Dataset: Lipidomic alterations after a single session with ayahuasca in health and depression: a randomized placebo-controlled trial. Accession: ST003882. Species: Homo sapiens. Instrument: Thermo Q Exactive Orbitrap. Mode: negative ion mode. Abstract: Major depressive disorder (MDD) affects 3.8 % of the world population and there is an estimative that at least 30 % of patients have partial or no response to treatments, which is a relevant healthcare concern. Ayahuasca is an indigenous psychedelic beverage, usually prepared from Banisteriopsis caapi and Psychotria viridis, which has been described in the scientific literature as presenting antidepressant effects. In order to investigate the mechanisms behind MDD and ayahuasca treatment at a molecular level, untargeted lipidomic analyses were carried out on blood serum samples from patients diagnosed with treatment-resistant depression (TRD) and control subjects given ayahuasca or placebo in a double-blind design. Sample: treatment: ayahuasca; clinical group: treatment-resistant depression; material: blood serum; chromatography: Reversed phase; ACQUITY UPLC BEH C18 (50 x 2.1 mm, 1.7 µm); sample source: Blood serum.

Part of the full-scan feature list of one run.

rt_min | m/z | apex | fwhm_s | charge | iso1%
3.65 | 472.9169 | 1.0e5 | 42 | - | -
3.65 | 468.8367 | 7.4e4 | 41 | - | -
3.66 | 392.8925 | 1.1e5 | 23 | - | -
3.67 | 241.1807 | 8.7e4 | 16 | - | -
3.69 | 365.8884 | 2.0e5 | 10 | - | -
3.69 | 118.9182 | 1.0e5 | 53 | - | -
3.69 | 136.8630 | 7.4e4 | 17 | - | -
3.70 | 219.9990 | 1.1e5 | 49 | - | -
3.71 | 122.0329 | 1.0e5 | 18 | - | -
3.71 | 572.8047 | 9.7e4 | 31 | - | -
3.71 | 256.9580 | 8.6e4 | 20 | - | -
3.71 | 494.8279 | 8.5e4 | 9 | - | -
3.71 | 165.0408 | 8.1e4 | 10 | - | -
3.71 | 410.1622 | 7.9e4 | 12 | - | -
3.71 | 314.8732 | 7.9e4 | 12 | - | -
3.71 | 127.8973 | 7.5e4 | 18 | - | -
3.72 | 188.8975 | 2.4e5 | 190 | - | -
3.72 | 334.9929 | 7.5e4 | 15 | - | -
3.73 | 412.8950 | 1.8e5 | 50 | - | -
3.75 | 470.8849 | 9.8e4 | 75 | - | -
3.75 | 401.2180 | 8.0e4 | 21 | - | -
3.77 | 451.8750 | 1.5e5 | 67 | - | -
3.77 | 141.0626 | 1.1e5 | 5 | - | -
3.77 | 159.1026 | 1.0e5 | 67 | - | -
3.77 | 358.9511 | 9.4e4 | 15 | - | -
3.78 | 543.2969 | 1.0e5 | 5 | - | -
3.78 | 357.9749 | 8.0e4 | 6 | - | -
3.80 | 406.9359 | 9.9e4 | 59 | - | -
3.80 | 259.1188 | 8.1e4 | 14 | - | -
3.81 | 294.9426 | 9.4e4 | 21 | - | -
3.81 | 313.1652 | 9.3e4 | 17 | - | -
3.81 | 187.1340 | 8.7e4 | 23 | - | -
3.81 | 223.7983 | 8.4e4 | 19 | - | -
3.81 | 431.2284 | 7.5e4 | 36 | - | -
3.82 | 287.9114 | 4.0e5 | 169 | - | -
3.82 | 393.9040 | 2.1e5 | 130 | - | -
3.82 | 274.8791 | 1.0e5 | 2 | - | -
3.82 | 127.0764 | 7.7e4 | 42 | - | -
3.83 | 217.0862 | 1.4e5 | 21 | - | -
3.83 | 418.9127 | 8.0e4 | 39 | - | -
3.84 | 332.8838 | 1.1e5 | 38 | - | -
3.86 | 357.1917 | 7.9e4 | 48 | - | -
3.87 | 146.9598 | 1.4e5 | 13 | - | -
3.88 | 146.9720 | 1.5e5 | 10 | - | -
3.88 | 125.9000 | 1.3e5 | 17 | - | -
3.88 | 367.8856 | 8.2e4 | 26 | - | -
3.88 | 471.8825 | 7.4e4 | 21 | - | -
3.89 | 429.1980 | 1.6e5 | 7 | - | -
3.89 | 444.8636 | 1.2e5 | 43 | - | -
3.89 | 396.8762 | 9.4e4 | 15 | - | -
3.89 | 628.7454 | 7.6e4 | 11 | - | -
3.90 | 141.0112 | 2.7e5 | 29 | - | -
3.90 | 307.9930 | 2.6e5 | 101 | - | -
3.90 | 295.9201 | 2.3e5 | 133 | - | -
3.90 | 397.2442 | 1.7e5 | 7 | - | -
3.90 | 423.2602 | 9.1e4 | 7 | - | -
3.92 | 385.9703 | 1.7e5 | 102 | - | -
3.92 | 495.2251 | 1.4e5 | 6 | - | -
3.92 | 286.9508 | 1.0e5 | 46 | - | -
3.92 | 271.1188 | 9.5e4 | 42 | - | -
3.92 | 315.2540 | 8.7e4 | 6 | - | -
3.92 | 122.0328 | 8.5e4 | 67 | - | -
3.92 | 271.2281 | 7.9e4 | 27 | - | -
3.93 | 419.2394 | 1.6e5 | 7 | - | -
3.93 | 216.9174 | 1.4e5 | 48 | - | -
3.93 | 323.2203 | 1.2e5 | 7 | - | -
3.93 | 435.8609 | 8.7e4 | 71 | - | -
3.93 | 381.0322 | 7.6e4 | 10 | - | -
3.94 | 328.9588 | 3.1e5 | 205 | - | -
3.94 | 255.1236 | 1.5e5 | 9 | - | -
3.94 | 140.9719 | 1.4e5 | 56 | - | -
3.95 | 125.9001 | 1.1e5 | 16 | - | -
3.95 | 314.8734 | 1.1e5 | 12 | - | -
3.95 | 376.8912 | 8.2e4 | 75 | - | -
3.95 | 387.2022 | 7.7e4 | 5 | - | -
3.95 | 217.0207 | 7.6e4 | 21 | - | -
3.97 | 216.9858 | 7.6e4 | 6 | - | -
3.99 | 190.8945 | 1.9e5 | 77 | - | -
3.99 | 173.1042 | 1.0e5 | 50 | - | -
3.99 | 274.9622 | 8.4e4 | 5 | - | -
3.99 | 357.9745 | 8.4e4 | 12 | - | -
3.99 | 335.8964 | 7.9e4 | 24 | - | -
3.99 | 331.1763 | 7.5e4 | 13 | - | -
4.00 | 241.1807 | 7.4e4 | 11 | - | -
4.03 | 227.1290 | 9.6e4 | 59 | - | -
4.04 | 141.0115 | 2.4e5 | 9 | - | -
4.04 | 270.8985 | 1.4e5 | 31 | - | -
4.04 | 293.9454 | 8.2e4 | 26 | - | -
4.04 | 550.8396 | 8.0e4 | 10 | - | -
4.04 | 222.9764 | 8.0e4 | 23 | - | -
4.05 | 436.3281 | 8.1e4 | 4 | - | -
4.05 | 229.1078 | 7.7e4 | 12 | - | -
4.06 | 348.8754 | 2.2e5 | 132 | - | -
4.06 | 223.7982 | 8.0e4 | 56 | - | -
4.08 | 358.9510 | 9.3e4 | 28 | - | -
4.09 | 389.1817 | 8.5e4 | 12 | - | -
4.09 | 149.0606 | 8.3e4 | 60 | - | -
4.10 | 257.1030 | 8.1e4 | 17 | - | -
4.11 | 259.1186 | 8.8e4 | 11 | - | -
4.11 | 153.0921 | 7.5e4 | 5 | - | -
4.12 | 141.0623 | 1.4e5 | 13 | - | -
4.12 | 224.0232 | 1.0e5 | 95 | - | -
4.14 | 217.0896 | 1.3e5 | 13 | - | -
4.15 | 175.0974 | 1.0e5 | 12 | - | -
4.16 | 146.9713 | 1.4e5 | 37 | - | -
4.16 | 347.8780 | 1.0e5 | 112 | - | -
4.16 | 410.1620 | 9.7e4 | 33 | - | -
4.16 | 221.0665 | 7.6e4 | 5 | - | -
4.16 | 171.0663 | 7.6e4 | 23 | - | -
4.20 | 141.0114 | 2.5e5 | 17 | - | -
4.20 | 118.0411 | 9.5e4 | 146 | - | -
4.20 | 444.2621 | 7.7e4 | 20 | - | -
4.21 | 216.9858 | 7.5e4 | 7 | - | -
4.23 | 216.9159 | 1.1e5 | 6 | - | -
4.23 | 125.0431 | 9.5e4 | 81 | - | -
4.23 | 494.8279 | 9.1e4 | 34 | - | -
4.26 | 125.9000 | 9.7e4 | 4 | - | -
4.26 | 512.8383 | 9.2e4 | 64 | - | -
4.26 | 259.1187 | 8.3e4 | 28 | - | -
4.26 | 161.0454 | 8.0e4 | 18 | - | -
4.26 | 173.0454 | 7.7e4 | 10 | - | -
4.27 | 249.1496 | 8.0e4 | 23 | - | -
4.31 | 111.0201 | 8.1e4 | 14 | - | -
4.32 | 146.9598 | 1.4e5 | 26 | - | -
4.32 | 229.0445 | 8.1e4 | 37 | - | -
4.33 | 141.0117 | 2.6e5 | 18 | - | -
4.33 | 125.8997 | 1.2e5 | 6 | - | -
4.35 | 403.1970 | 7.7e4 | 10 | - | -
4.36 | 146.9719 | 1.4e5 | 33 | - | -
4.36 | 331.2642 | 1.3e5 | 7 | - | -
4.36 | 318.0367 | 1.1e5 | 49 | - | -
4.36 | 418.9128 | 9.0e4 | 64 | - | -
4.36 | 255.1237 | 8.1e4 | 24 | - | -
4.37 | 439.2375 | 1.3e5 | 7 | - | -
4.37 | 116.0798 | 7.9e4 | 10 | - | -
4.38 | 377.2364 | 4.4e5 | 7 | 1 | 27
4.38 | 363.2516 | 4.0e5 | 7 | 1 | 23
4.41 | 317.1971 | 1.6e5 | 6 | - | -
4.42 | 330.9559 | 1.4e5 | 77 | - | -
4.42 | 254.9065 | 7.9e4 | 36 | - | -
4.43 | 377.2182 | 1.3e5 | 7 | - | -
4.44 | 125.9000 | 1.2e5 | 37 | - | -
4.44 | 217.0892 | 1.2e5 | 10 | - | -
4.45 | 146.9599 | 1.3e5 | 6 | - | -
4.45 | 129.0193 | 7.8e4 | 61 | - | -
4.45 | 274.9620 | 7.7e4 | 37 | - | -
4.47 | 286.9508 | 7.9e4 | 51 | - | -
4.48 | 141.0114 | 2.8e5 | 18 | - | -
4.49 | 145.0982 | 8.6e4 | 51 | - | -
4.49 | 271.2280 | 8.5e4 | 31 | - | -
4.52 | 301.1655 | 7.7e4 | 18 | - | -
4.53 | 146.9183 | 7.5e4 | 137 | - | -
4.54 | 159.1026 | 8.1e4 | 54 | - | -
4.54 | 187.1339 | 7.4e4 | 40 | - | -
4.55 | 396.1461 | 8.5e4 | 13 | - | -
4.55 | 131.0614 | 7.7e4 | 40 | - | -
4.56 | 125.9004 | 1.3e5 | 6 | - | -
4.56 | 136.8630 | 8.6e4 | 20 | - | -
4.60 | 168.0302 | 9.5e4 | 53 | - | -
4.63 | 428.9150 | 8.3e4 | 13 | - | -
4.63 | 412.9501 | 7.8e4 | 29 | - | -
4.63 | 327.2541 | 7.7e4 | 7 | - | -
4.64 | 221.0667 | 1.2e5 | 2 | - | -
4.65 | 146.9598 | 1.5e5 | 14 | - | -
4.65 | 234.9286 | 7.9e4 | 41 | - | -
4.66 | 141.0114 | 2.9e5 | 29 | - | -
4.66 | 375.2749 | 1.2e5 | 6 | - | -
4.66 | 329.1605 | 1.1e5 | 42 | - | -
4.66 | 300.0806 | 9.7e4 | 27 | - | -
4.67 | 512.8383 | 9.1e4 | 14 | - | -
4.67 | 211.9313 | 7.4e4 | 7 | - | -
4.69 | 145.0870 | 8.0e4 | 33 | - | -
4.70 | 564.3434 | 1.0e5 | 3 | - | -
4.71 | 291.0077 | 8.0e4 | 26 | - | -
4.71 | 147.0130 | 7.8e4 | 142 | - | -
4.71 | 389.0763 | 7.4e4 | 14 | - | -
4.72 | 194.9399 | 7.9e4 | 69 | - | -
4.75 | 307.2641 | 1.8e5 | 7 | - | -
4.76 | 217.1081 | 7.6e4 | 24 | - | -
4.79 | 146.9597 | 1.4e5 | 5 | - | -
4.82 | 415.2333 | 8.4e4 | 20 | - | -
4.83 | 382.0124 | 1.5e5 | 32 | - | -
4.85 | 217.0880 | 1.3e5 | 26 | - | -
4.85 | 526.3151 | 9.8e4 | 10 | - | -
4.85 | 496.3128 | 7.7e4 | 14 | - | -
4.87 | 401.2179 | 8.3e4 | 48 | - | -
4.88 | 146.9597 | 1.4e5 | 8 | - | -
4.88 | 231.9433 | 8.2e4 | 17 | - | -
4.90 | 146.9718 | 1.5e5 | 40 | - | -
4.90 | 116.0798 | 8.7e4 | 37 | - | -
4.90 | 300.2625 | 8.1e4 | 56 | - | -
4.91 | 275.0262 | 7.9e4 | 18 | - | -
4.91 | 256.9579 | 7.4e4 | 12 | - | -
4.92 | 141.0111 | 2.9e5 | 27 | - | -
4.92 | 908.4063 | 8.1e4 | 4 | - | -
4.92 | 375.1660 | 7.6e4 | 33 | - | -
4.92 | 316.9249 | 7.4e4 | 5 | - | -
4.93 | 241.1808 | 8.3e4 | 67 | - | -
4.93 | 655.4210 | 7.6e4 | 4 | - | -
4.93 | 145.0870 | 7.5e4 | 16 | - | -
